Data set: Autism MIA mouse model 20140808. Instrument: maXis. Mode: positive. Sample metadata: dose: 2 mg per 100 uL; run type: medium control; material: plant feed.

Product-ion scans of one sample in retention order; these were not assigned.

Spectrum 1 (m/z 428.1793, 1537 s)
156.132 = 444
195.135 = 463
228.921 = 481
243.017 = 417
303.079 = 546
330.304 = 546
346.847 = 602
353.187 = 435
356.879 = 537
366.932 = 435
371.879 = 472
379.009 = 491
382.875 = 750
383.953 = 583
393.017 = 435
405.163 = 1000
409.708 = 491
410.151 = 435

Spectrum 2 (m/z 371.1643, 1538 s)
129.069 = 278
153.166 = 236
161.137 = 304
236.904 = 241
259.260 = 366
282.274 = 304
310.363 = 293
314.988 = 283
317.871 = 251
328.894 = 314
331.837 = 314
336.871 = 319
347.903 = 262
352.877 = 293
355.040 = 283
360.019 = 257
360.873 = 241
371.162 = 1000

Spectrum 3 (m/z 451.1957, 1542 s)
177.054 = 317
184.980 = 280
336.884 = 354
337.677 = 354
362.109 = 292
369.145 = 416
380.193 = 311
384.191 = 323
391.141 = 286
394.141 = 366
405.160 = 1000
407.861 = 311
411.170 = 286
414.406 = 304
422.818 = 335
423.173 = 590
428.180 = 913
431.814 = 304

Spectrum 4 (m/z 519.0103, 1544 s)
70.960 = 417
308.788 = 417
340.872 = 500
402.172 = 398
419.801 = 629
425.148 = 454
449.347 = 417
457.721 = 621
479.523 = 398
480.495 = 583
486.806 = 435
489.474 = 417
497.072 = 444
498.494 = 1000
500.884 = 380
507.496 = 796
511.754 = 537
516.503 = 426

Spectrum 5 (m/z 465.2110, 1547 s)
260.866 = 224
269.249 = 228
304.740 = 276
328.843 = 211
350.922 = 254
357.871 = 232
365.146 = 316
381.762 = 254
383.154 = 303
419.181 = 324
420.180 = 404
421.196 = 219
424.181 = 395
425.390 = 246
428.194 = 307
437.181 = 1000
442.190 = 548
443.186 = 452

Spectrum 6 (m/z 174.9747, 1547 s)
97.990 = 259
106.990 = 252
124.983 = 286
130.063 = 361
133.973 = 340
138.961 = 129
150.061 = 218
156.964 = 422
157.961 = 170
158.001 = 306
159.053 = 156
159.088 = 292
162.156 = 102
165.977 = 374
170.965 = 286
172.965 = 306
173.083 = 279
174.972 = 1000

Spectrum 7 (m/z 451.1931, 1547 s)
123.874 = 363
212.921 = 370
285.273 = 343
341.231 = 562
378.864 = 425
381.039 = 343
397.171 = 404
402.197 = 349
403.200 = 390
405.161 = 1000
408.476 = 356
410.164 = 609
418.823 = 425
420.180 = 411
423.164 = 514
423.873 = 390
425.513 = 377
428.176 = 706

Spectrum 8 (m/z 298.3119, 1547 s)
97.990 = 496
107.951 = 441
109.064 = 423
158.927 = 450
199.909 = 459
228.948 = 423
239.237 = 478
251.050 = 450
253.935 = 378
257.251 = 567
258.259 = 450
264.917 = 522
267.913 = 504
269.922 = 441
271.241 = 478
278.093 = 432
286.079 = 532
298.309 = 1000

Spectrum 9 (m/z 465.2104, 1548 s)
328.050 = 171
365.145 = 550
383.161 = 206
387.018 = 159
401.165 = 477
401.218 = 185
419.175 = 1000
420.180 = 303
420.490 = 177
423.165 = 344
424.177 = 259
425.189 = 177
437.190 = 597
440.169 = 197
442.191 = 644
444.180 = 191
446.858 = 191
451.212 = 171

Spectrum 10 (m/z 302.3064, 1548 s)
91.053 = 407
175.936 = 451
194.913 = 451
219.988 = 575
228.970 = 407
233.892 = 398
240.980 = 381
248.938 = 575
254.288 = 655
263.065 = 478
270.913 = 513
274.915 = 425
278.286 = 460
283.111 = 487
292.903 = 407
298.855 = 487
299.922 = 460
302.308 = 1000

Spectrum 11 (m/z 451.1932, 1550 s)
289.211 = 478
290.901 = 487
317.003 = 705
369.179 = 661
387.158 = 687
390.202 = 496
392.157 = 487
396.878 = 661
399.005 = 913
405.155 = 887
410.164 = 678
416.040 = 548
419.183 = 487
423.173 = 600
428.181 = 1000
436.463 = 548
438.185 = 644
446.185 = 626

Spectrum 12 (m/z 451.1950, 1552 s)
147.028 = 347
245.001 = 340
294.894 = 340
337.209 = 374
343.388 = 408
356.878 = 367
359.251 = 633
360.241 = 347
369.139 = 449
387.149 = 816
388.365 = 401
392.906 = 347
401.850 = 401
405.160 = 1000
406.216 = 374
423.190 = 456
427.226 = 435
428.177 = 979

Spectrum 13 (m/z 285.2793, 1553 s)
146.096 = 471
150.978 = 366
173.154 = 455
178.175 = 382
181.161 = 398
206.881 = 406
212.941 = 374
219.101 = 398
243.025 = 471
250.918 = 439
252.072 = 463
252.925 = 398
254.018 = 447
260.903 = 480
268.150 = 455
268.913 = 496
269.920 = 488
285.281 = 1000

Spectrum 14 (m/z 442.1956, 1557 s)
232.999 = 532
265.011 = 766
306.023 = 638
316.079 = 691
332.072 = 511
368.881 = 542
371.151 = 670
396.177 = 681
401.153 = 745
417.006 = 532
417.490 = 553
419.181 = 1000
420.144 = 617
422.003 = 542
425.337 = 542
429.511 = 585
440.383 = 649
442.195 = 766

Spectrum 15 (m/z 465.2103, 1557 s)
189.104 = 308
273.003 = 258
280.987 = 244
281.968 = 249
323.982 = 249
365.147 = 276
383.165 = 299
401.168 = 625
402.172 = 267
419.178 = 1000
424.382 = 276
428.855 = 312
437.186 = 321
439.185 = 244
440.178 = 312
442.193 = 706
443.187 = 249
465.207 = 290

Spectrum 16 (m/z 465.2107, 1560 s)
298.990 = 274
346.369 = 289
349.359 = 279
365.148 = 427
375.882 = 323
383.158 = 529
384.159 = 304
401.156 = 1000
407.994 = 294
419.176 = 863
424.182 = 427
437.185 = 569
438.193 = 539
442.190 = 642
443.201 = 402
445.490 = 323
446.880 = 382
457.266 = 314

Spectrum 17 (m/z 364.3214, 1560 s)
163.911 = 171
178.949 = 161
182.992 = 145
243.876 = 145
254.878 = 187
273.888 = 177
274.945 = 145
279.891 = 171
286.909 = 142
300.878 = 139
305.251 = 174
306.250 = 174
319.188 = 161
319.856 = 139
335.893 = 171
348.029 = 197
354.085 = 165
364.322 = 1000

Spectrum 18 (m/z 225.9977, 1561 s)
119.034 = 504
153.068 = 474
155.921 = 378
166.954 = 378
168.989 = 348
174.999 = 393
176.005 = 400
182.933 = 778
184.026 = 363
184.970 = 800
198.145 = 437
200.944 = 341
202.973 = 355
203.146 = 348
207.147 = 385
207.982 = 1000
210.955 = 400
221.151 = 430

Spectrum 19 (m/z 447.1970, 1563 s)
95.086 = 439
163.054 = 374
365.141 = 716
383.147 = 542
392.863 = 335
395.263 = 406
397.171 = 342
401.176 = 548
402.164 = 348
402.241 = 342
403.201 = 355
406.004 = 368
410.670 = 381
416.012 = 355
419.179 = 703
420.179 = 484
428.349 = 342
437.192 = 1000

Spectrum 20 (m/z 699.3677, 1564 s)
155.016 = 397
275.024 = 298
341.309 = 298
372.166 = 326
439.345 = 1000
440.338 = 468
442.342 = 305
512.750 = 347
521.361 = 390
538.295 = 333
547.461 = 404
551.737 = 503
604.187 = 305
613.546 = 369
616.279 = 298
643.820 = 326
649.825 = 440
681.356 = 312

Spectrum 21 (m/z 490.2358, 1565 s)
217.262 = 226
236.990 = 222
365.143 = 492
366.168 = 226
383.156 = 561
401.168 = 633
401.313 = 214
406.898 = 210
419.179 = 496
420.178 = 290
424.180 = 419
437.187 = 827
442.199 = 1000
443.201 = 363
446.856 = 480
458.322 = 246
460.210 = 302
464.873 = 214

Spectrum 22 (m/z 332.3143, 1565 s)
95.086 = 318
117.063 = 341
172.890 = 439
210.903 = 318
216.872 = 356
233.962 = 356
261.912 = 341
268.871 = 326
290.896 = 1000
291.890 = 462
299.065 = 432
299.885 = 455
308.907 = 432
310.079 = 371
312.068 = 364
326.060 = 485
330.302 = 348
330.336 = 394

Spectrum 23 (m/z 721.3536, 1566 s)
195.058 = 345
244.812 = 296
283.022 = 1000
284.025 = 317
332.073 = 331
349.396 = 352
439.346 = 317
461.321 = 578
464.354 = 338
467.410 = 324
530.539 = 380
590.175 = 387
598.257 = 401
602.156 = 430
670.238 = 352
677.094 = 352
694.045 = 352
721.349 = 916

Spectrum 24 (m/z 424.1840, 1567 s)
116.052 = 802
136.934 = 642
212.974 = 691
267.262 = 704
273.888 = 753
284.906 = 716
310.955 = 926
331.212 = 790
335.007 = 729
336.334 = 654
336.669 = 642
336.907 = 654
341.236 = 889
354.231 = 1000
354.984 = 704
383.891 = 852
401.164 = 938
419.173 = 876

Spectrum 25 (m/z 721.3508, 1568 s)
136.925 = 271
165.169 = 326
260.160 = 265
283.020 = 613
284.019 = 260
298.993 = 249
371.166 = 249
431.822 = 265
440.337 = 249
461.333 = 470
462.273 = 282
465.350 = 370
613.788 = 348
614.715 = 287
633.666 = 304
659.061 = 492
670.397 = 337
721.352 = 1000

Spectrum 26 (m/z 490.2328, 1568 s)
282.005 = 244
365.146 = 319
369.142 = 272
383.160 = 465
384.153 = 291
401.161 = 433
410.841 = 472
419.177 = 736
420.182 = 299
424.188 = 335
437.185 = 327
438.181 = 280
442.194 = 1000
443.192 = 433
446.473 = 260
446.858 = 390
447.859 = 299
464.869 = 272

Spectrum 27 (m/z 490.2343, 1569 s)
261.008 = 332
355.025 = 332
365.143 = 709
383.156 = 454
392.831 = 684
401.170 = 1000
402.167 = 332
419.178 = 781
420.182 = 434
424.185 = 352
425.183 = 383
437.188 = 740
442.193 = 903
443.197 = 479
446.859 = 454
464.869 = 490
468.167 = 495
478.057 = 367

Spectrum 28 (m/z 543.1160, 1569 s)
290.101 = 265
296.368 = 365
338.251 = 270
366.170 = 333
385.978 = 317
423.161 = 286
468.072 = 333
479.136 = 270
480.560 = 407
489.497 = 281
498.491 = 1000
498.985 = 259
501.100 = 370
507.500 = 995
507.995 = 265
510.491 = 259
516.983 = 450
519.500 = 265

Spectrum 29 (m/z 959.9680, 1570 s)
158.114 = 319
466.284 = 281
486.469 = 276
535.354 = 184
576.011 = 232
586.310 = 227
625.123 = 227
696.472 = 205
708.327 = 211
780.207 = 200
789.032 = 260
794.831 = 243
824.325 = 286
843.023 = 303
857.644 = 270
937.222 = 222
944.549 = 200
959.963 = 1000

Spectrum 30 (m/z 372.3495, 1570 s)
133.075 = 320
134.942 = 383
199.098 = 320
230.929 = 328
235.235 = 336
261.162 = 328
265.856 = 492
270.283 = 1000
271.896 = 320
272.944 = 344
275.859 = 344
327.046 = 429
329.150 = 383
351.153 = 406
355.895 = 359
356.075 = 328
370.347 = 593
372.350 = 750

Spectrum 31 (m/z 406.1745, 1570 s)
154.939 = 495
246.998 = 537
269.106 = 621
285.976 = 526
297.132 = 600
313.940 = 568
315.040 = 516
320.938 = 484
331.062 = 547
331.920 = 579
334.989 = 579
355.066 = 547
371.192 = 558
373.998 = 631
376.009 = 1000
380.911 = 537
383.376 = 526
398.842 = 516

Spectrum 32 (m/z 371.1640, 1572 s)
52.998 = 269
129.089 = 231
139.142 = 260
148.123 = 226
173.023 = 236
197.963 = 241
228.987 = 245
270.275 = 274
291.027 = 255
300.902 = 236
308.928 = 260
314.084 = 283
328.382 = 316
342.868 = 274
348.163 = 241
354.898 = 283
369.356 = 236
371.159 = 1000

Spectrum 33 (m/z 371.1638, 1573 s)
105.069 = 328
129.090 = 511
136.933 = 360
150.139 = 365
163.158 = 280
220.206 = 285
277.722 = 339
280.907 = 344
294.993 = 280
325.056 = 333
327.111 = 296
328.868 = 317
347.046 = 301
352.331 = 323
353.037 = 301
354.883 = 677
363.810 = 317
371.163 = 1000

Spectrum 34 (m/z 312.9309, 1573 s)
125.045 = 432
158.928 = 396
204.932 = 541
205.919 = 450
271.267 = 487
272.809 = 748
276.909 = 1000
282.171 = 459
283.114 = 423
289.174 = 496
290.142 = 406
294.915 = 838
296.303 = 423
297.902 = 549
298.900 = 541
309.018 = 522
309.907 = 441
312.932 = 514

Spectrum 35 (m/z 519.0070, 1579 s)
274.085 = 454
289.096 = 537
365.139 = 472
385.783 = 472
401.260 = 509
451.977 = 546
462.418 = 574
471.296 = 472
472.108 = 519
480.474 = 528
485.145 = 574
487.803 = 481
489.109 = 528
498.487 = 1000
507.507 = 472
509.238 = 481
509.995 = 509
517.227 = 491

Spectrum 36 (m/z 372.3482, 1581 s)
129.089 = 433
198.999 = 155
220.744 = 153
222.235 = 125
237.979 = 185
241.178 = 136
270.279 = 237
295.311 = 142
300.874 = 153
301.906 = 158
303.176 = 142
317.048 = 139
318.903 = 155
327.398 = 147
329.875 = 153
336.878 = 144
354.888 = 354
372.346 = 1000

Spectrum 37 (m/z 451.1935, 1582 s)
154.944 = 349
155.015 = 384
301.181 = 390
306.823 = 384
366.345 = 356
366.878 = 343
369.140 = 377
382.851 = 343
385.138 = 356
387.150 = 651
388.181 = 555
401.659 = 363
405.160 = 1000
420.355 = 363
423.166 = 404
426.507 = 349
428.172 = 747
449.225 = 425

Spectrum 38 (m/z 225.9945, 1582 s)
138.964 = 428
143.999 = 484
156.084 = 452
156.974 = 397
158.988 = 389
166.116 = 556
166.961 = 1000
180.127 = 437
184.971 = 897
194.139 = 405
202.064 = 476
203.106 = 476
203.140 = 444
204.133 = 413
212.143 = 738
212.272 = 540
223.117 = 421
223.159 = 405

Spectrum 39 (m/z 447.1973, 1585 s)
172.952 = 256
190.976 = 286
259.003 = 256
280.920 = 281
283.972 = 307
285.250 = 271
351.130 = 337
356.101 = 266
359.381 = 276
365.144 = 271
384.159 = 382
387.157 = 317
401.168 = 1000
405.160 = 653
419.173 = 985
432.281 = 397
437.185 = 558
442.195 = 377

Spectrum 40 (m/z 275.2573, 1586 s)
102.929 = 344
116.930 = 319
162.929 = 350
180.924 = 325
180.949 = 313
198.933 = 436
213.002 = 380
216.941 = 374
221.149 = 344
222.903 = 374
224.891 = 350
234.952 = 1000
238.209 = 319
252.962 = 497
253.964 = 313
257.961 = 313
264.130 = 368
272.080 = 429

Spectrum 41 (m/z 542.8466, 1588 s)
168.113 = 400
183.008 = 341
401.163 = 365
419.177 = 329
437.185 = 388
451.487 = 329
480.484 = 600
485.281 = 376
489.491 = 341
495.986 = 353
497.149 = 500
498.488 = 1000
500.516 = 347
507.497 = 512
507.991 = 353
523.447 = 341
531.138 = 359
533.175 = 353

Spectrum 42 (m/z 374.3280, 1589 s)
129.095 = 201
190.971 = 148
219.210 = 146
270.283 = 317
316.047 = 138
327.042 = 173
329.886 = 126
335.165 = 128
336.889 = 166
343.878 = 133
349.861 = 126
354.880 = 211
355.205 = 146
368.904 = 176
368.946 = 176
372.205 = 126
372.344 = 347
374.326 = 1000

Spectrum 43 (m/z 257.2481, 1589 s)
107.089 = 308
139.119 = 346
162.975 = 301
170.928 = 289
180.039 = 327
181.006 = 301
194.949 = 295
198.920 = 346
214.916 = 289
216.881 = 301
216.933 = 308
216.949 = 455
217.978 = 289
218.912 = 314
234.939 = 365
236.930 = 365
241.258 = 295
257.245 = 1000

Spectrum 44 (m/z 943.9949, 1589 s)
293.955 = 347
448.058 = 284
505.345 = 368
584.246 = 347
639.280 = 442
645.466 = 337
664.441 = 400
683.400 = 368
792.667 = 411
798.586 = 326
836.101 = 358
842.157 = 432
863.280 = 368
869.767 = 389
885.268 = 358
922.810 = 274
930.409 = 295
943.990 = 1000

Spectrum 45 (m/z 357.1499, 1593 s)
91.057 = 473
142.852 = 509
226.173 = 509
251.914 = 573
262.836 = 518
263.924 = 555
269.922 = 536
280.903 = 500
290.969 = 509
298.914 = 864
299.898 = 518
308.907 = 500
314.169 = 482
319.230 = 555
319.892 = 609
340.879 = 509
342.230 = 500
357.149 = 1000

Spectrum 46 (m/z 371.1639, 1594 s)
129.090 = 376
152.947 = 376
177.032 = 395
197.980 = 369
210.961 = 338
251.917 = 338
260.921 = 350
265.895 = 325
285.250 = 325
319.021 = 388
329.897 = 522
346.032 = 344
346.872 = 382
347.369 = 388
354.881 = 650
359.246 = 350
369.348 = 605
371.160 = 1000

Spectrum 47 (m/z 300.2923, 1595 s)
155.963 = 542
167.143 = 553
174.136 = 511
186.933 = 575
186.973 = 575
225.112 = 575
239.156 = 670
245.210 = 521
248.936 = 511
257.249 = 925
258.255 = 724
262.955 = 468
267.084 = 489
268.917 = 564
269.924 = 809
273.072 = 500
275.087 = 702
300.296 = 1000

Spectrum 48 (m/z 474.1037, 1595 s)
172.116 = 428
279.020 = 540
306.698 = 444
332.859 = 437
351.127 = 635
387.153 = 786
388.158 = 563
390.328 = 437
391.771 = 476
392.157 = 627
405.161 = 1000
406.165 = 802
410.188 = 690
423.178 = 548
424.178 = 580
428.179 = 873
436.372 = 452
446.840 = 548

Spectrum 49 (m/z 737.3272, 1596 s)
137.057 = 349
245.029 = 333
249.188 = 457
251.097 = 372
285.300 = 426
339.324 = 357
341.239 = 364
355.013 = 434
453.069 = 457
459.305 = 388
477.313 = 349
479.344 = 411
495.235 = 364
581.264 = 403
583.352 = 341
657.553 = 349
721.023 = 388
737.321 = 1000

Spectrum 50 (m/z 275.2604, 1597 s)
134.945 = 205
170.962 = 197
197.884 = 256
198.934 = 444
216.942 = 346
222.072 = 214
230.928 = 192
232.919 = 372
234.952 = 1000
235.910 = 244
235.974 = 209
236.946 = 231
240.922 = 205
241.960 = 244
242.923 = 235
257.966 = 192
270.083 = 218
273.167 = 214

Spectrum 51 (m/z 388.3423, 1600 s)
91.055 = 196
129.090 = 1000
136.932 = 193
278.107 = 204
283.892 = 204
290.895 = 200
292.906 = 200
298.985 = 200
317.038 = 236
318.911 = 204
321.880 = 222
338.412 = 215
340.152 = 222
341.371 = 196
369.162 = 233
369.883 = 244
370.158 = 211
388.342 = 615

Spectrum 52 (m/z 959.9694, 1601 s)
184.077 = 233
265.147 = 218
320.020 = 228
333.255 = 173
438.973 = 198
470.114 = 203
542.905 = 173
609.262 = 238
648.395 = 198
755.987 = 243
772.288 = 173
797.653 = 218
798.620 = 173
842.446 = 188
925.126 = 233
945.473 = 173
952.770 = 188
959.959 = 1000

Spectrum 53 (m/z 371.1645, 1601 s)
92.083 = 185
123.113 = 230
136.933 = 181
151.147 = 198
185.034 = 181
218.033 = 194
234.117 = 198
254.840 = 177
258.894 = 181
268.266 = 589
281.003 = 190
289.032 = 218
291.920 = 194
312.145 = 226
328.832 = 185
329.839 = 181
355.910 = 190
371.163 = 1000

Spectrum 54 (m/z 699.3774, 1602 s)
169.198 = 220
241.153 = 189
341.294 = 211
357.149 = 185
396.331 = 273
439.341 = 1000
440.352 = 278
441.351 = 189
480.831 = 198
481.175 = 242
570.725 = 203
627.059 = 216
635.058 = 194
638.396 = 185
641.193 = 216
648.861 = 189
655.164 = 172
660.038 = 238

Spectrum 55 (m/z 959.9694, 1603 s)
135.078 = 231
237.081 = 187
311.253 = 191
597.745 = 218
607.035 = 169
629.546 = 178
704.441 = 178
732.950 = 173
805.158 = 191
818.635 = 222
826.084 = 196
838.639 = 178
839.924 = 169
857.335 = 236
863.291 = 187
866.625 = 169
876.896 = 173
959.965 = 1000

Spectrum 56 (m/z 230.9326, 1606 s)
66.966 = 433
97.992 = 539
106.978 = 317
149.168 = 596
158.928 = 500
166.113 = 404
180.108 = 442
182.938 = 1000
183.918 = 779
191.939 = 471
192.944 = 336
200.952 = 635
201.939 = 442
204.937 = 356
218.071 = 336
223.950 = 519
229.077 = 586
230.932 = 433

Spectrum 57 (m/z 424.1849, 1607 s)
91.053 = 569
181.051 = 510
253.077 = 529
261.014 = 441
273.841 = 480
281.897 = 608
368.878 = 569
369.141 = 451
370.185 = 431
373.756 = 500
375.897 = 461
392.161 = 480
397.853 = 490
398.155 = 480
401.161 = 1000
413.023 = 745
419.160 = 539
424.188 = 480

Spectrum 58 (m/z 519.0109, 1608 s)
134.017 = 496
186.984 = 402
224.009 = 419
226.996 = 410
250.908 = 419
314.885 = 410
336.870 = 444
346.028 = 393
376.372 = 402
393.798 = 427
398.981 = 444
455.252 = 427
456.182 = 453
463.146 = 461
485.969 = 598
488.977 = 402
507.504 = 1000
516.241 = 461

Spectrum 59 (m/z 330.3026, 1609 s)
97.039 = 235
161.134 = 284
262.910 = 370
264.047 = 395
269.988 = 271
284.894 = 247
290.820 = 278
290.898 = 290
291.852 = 340
294.003 = 346
294.956 = 364
295.085 = 253
298.100 = 253
299.892 = 290
318.066 = 333
321.812 = 383
325.053 = 278
330.301 = 1000

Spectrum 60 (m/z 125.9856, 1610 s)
124.976 = 1000
125.052 = 125

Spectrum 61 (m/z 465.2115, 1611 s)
232.935 = 195
306.207 = 195
314.229 = 191
329.392 = 218
340.035 = 188
353.363 = 185
360.362 = 198
365.147 = 265
383.155 = 275
401.170 = 366
406.178 = 225
415.217 = 201
419.177 = 1000
420.180 = 282
424.177 = 503
437.185 = 607
442.192 = 235
443.196 = 272

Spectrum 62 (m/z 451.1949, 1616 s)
106.013 = 326
164.102 = 340
196.995 = 340
216.960 = 313
336.902 = 381
355.917 = 374
372.891 = 354
388.155 = 503
389.150 = 326
395.045 = 401
399.334 = 326
405.165 = 1000
406.168 = 946
408.267 = 395
409.160 = 354
411.137 = 395
420.185 = 476
428.175 = 742

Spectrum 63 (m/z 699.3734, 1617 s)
53.010 = 305
141.082 = 229
204.085 = 248
264.279 = 281
342.323 = 281
371.159 = 209
397.096 = 219
427.464 = 209
439.344 = 962
440.342 = 1000
511.093 = 224
530.501 = 238
536.265 = 238
575.820 = 252
581.288 = 262
594.404 = 233
622.753 = 233
643.693 = 286

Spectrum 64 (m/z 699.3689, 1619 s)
108.995 = 167
137.132 = 196
139.144 = 167
145.088 = 183
293.761 = 200
371.152 = 246
390.870 = 325
439.339 = 1000
439.379 = 288
440.343 = 271
486.811 = 192
512.119 = 192
548.969 = 292
582.617 = 204
634.051 = 183
641.253 = 175
674.223 = 204
688.865 = 183

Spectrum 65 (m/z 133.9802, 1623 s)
115.969 = 737
116.861 = 126
133.979 = 1000

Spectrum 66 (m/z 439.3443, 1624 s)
174.943 = 495
222.001 = 524
232.926 = 476
250.934 = 543
296.875 = 428
343.248 = 486
346.902 = 419
365.139 = 428
383.149 = 1000
383.302 = 571
383.338 = 467
395.180 = 448
396.898 = 562
403.319 = 600
403.667 = 609
408.344 = 590
409.981 = 524
430.352 = 581

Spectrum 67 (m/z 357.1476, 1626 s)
184.942 = 355
230.928 = 419
242.902 = 355
263.917 = 419
297.907 = 500
303.886 = 460
309.176 = 468
322.776 = 452
322.969 = 314
331.300 = 355
331.876 = 387
331.920 = 355
336.899 = 323
350.311 = 331
352.234 = 314
354.437 = 371
355.283 = 758
357.145 = 1000

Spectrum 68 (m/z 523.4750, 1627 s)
260.006 = 319
265.947 = 253
297.108 = 319
311.896 = 355
321.926 = 247
367.172 = 325
372.342 = 265
376.051 = 301
385.232 = 259
397.139 = 355
411.061 = 253
425.091 = 259
430.364 = 253
433.145 = 259
485.986 = 361
498.500 = 1000
514.241 = 343
515.243 = 283

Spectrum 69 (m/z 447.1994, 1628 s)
155.033 = 291
320.892 = 286
350.132 = 286
360.381 = 301
365.147 = 453
383.158 = 601
387.154 = 428
401.164 = 1000
402.178 = 345
412.672 = 305
419.180 = 818
421.160 = 301
422.666 = 281
424.186 = 305
426.322 = 478
428.179 = 384
437.184 = 625
442.196 = 448

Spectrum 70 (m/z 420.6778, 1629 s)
249.895 = 577
256.901 = 505
289.888 = 536
313.852 = 485
329.150 = 567
332.413 = 557
335.149 = 526
339.287 = 546
344.934 = 557
348.872 = 588
360.865 = 495
371.012 = 598
376.877 = 536
377.020 = 567
382.275 = 567
391.177 = 495
394.733 = 567
420.679 = 1000

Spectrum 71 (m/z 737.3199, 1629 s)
196.953 = 282
264.260 = 275
274.088 = 322
397.026 = 483
409.337 = 289
443.254 = 302
477.361 = 302
481.393 = 564
504.420 = 322
575.291 = 409
597.250 = 302
598.758 = 282
638.210 = 423
641.284 = 322
671.231 = 409
699.903 = 309
721.328 = 275
737.315 = 1000

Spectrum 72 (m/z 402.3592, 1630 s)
84.026 = 567
196.881 = 452
202.133 = 452
217.153 = 433
225.055 = 423
283.264 = 510
287.843 = 452
296.868 = 452
319.952 = 433
327.856 = 625
335.856 = 461
346.139 = 433
358.875 = 452
369.879 = 452
378.048 = 586
379.128 = 404
387.856 = 894
402.357 = 1000

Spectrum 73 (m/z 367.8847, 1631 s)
129.058 = 597
140.012 = 701
165.028 = 688
220.047 = 753
249.128 = 1000
250.256 = 610
257.230 = 597
273.262 = 636
288.996 = 624
309.868 = 740
321.042 = 597
321.384 = 675
323.885 = 740
328.209 = 740
345.210 = 948
352.208 = 624
355.046 = 662
366.326 = 753

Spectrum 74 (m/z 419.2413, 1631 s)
77.874 = 171
122.056 = 165
136.926 = 181
149.022 = 153
157.964 = 184
254.091 = 159
265.066 = 159
322.826 = 181
332.264 = 209
359.887 = 181
378.183 = 199
379.848 = 159
394.149 = 162
394.662 = 181
397.171 = 178
406.914 = 171
411.323 = 206
419.241 = 1000
